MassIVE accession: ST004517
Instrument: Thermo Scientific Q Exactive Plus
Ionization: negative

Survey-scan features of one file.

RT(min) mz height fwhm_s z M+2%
0.64 114.9885 4.5e6 3 1 13
0.64 289.9490 1.6e6 5 1 29
0.66 386.9391 1.7e7 4 1 38
0.66 500.9194 4.6e6 4 - -
0.66 130.9836 4.4e6 6 1 13
0.66 501.9206 3.0e6 4 - -
0.66 502.9174 2.9e6 4 1 24
0.66 472.9244 1.3e6 4 - -
0.67 272.9588 7.1e7 4 1 25
0.67 158.9784 5.5e7 6 1 15
0.67 288.9363 2.6e7 3 1 15
0.67 174.9560 2.2e7 4 1 1
0.67 402.9164 2.0e7 3 1 26
0.67 516.8968 8.2e6 3 1 45
0.67 418.8941 5.2e6 3 1 16
0.67 532.8745 4.6e6 3 1 29
0.67 304.9139 3.6e6 3 1 -
0.67 244.9639 2.7e6 4 1 26
0.67 146.9612 1.3e6 4 - -
0.67 630.8769 1.3e6 3 1 73
0.67 276.9538 1.3e6 4 - -
0.70 259.0786 1.9e7 3 - -
0.70 245.0631 3.4e6 2 - -
0.70 503.0169 1.4e6 2 - -
0.71 307.1513 1.2e7 3 1 -
0.71 145.0983 1.1e7 3 1 -
0.71 343.0401 2.2e6 2 - -
0.72 112.9856 6.5e6 3 - -
0.72 173.1045 3.9e6 3 1 -
0.72 180.0879 2.1e6 3 - -
0.72 317.1468 1.0e6 5 1 -
0.74 128.9596 4.3e7 3 - -
0.74 263.0974 4.2e6 3 - -
0.74 203.1039 1.7e6 4 - -
0.75 244.1668 1.4e6 2 - -
0.75 217.1195 1.4e6 3 - -
0.75 239.0167 1.2e6 5 - -
0.75 162.0772 1.0e6 2 - -
0.75 321.1304 9.8e5 3 - -
0.76 145.0618 2.7e7 2 1 -
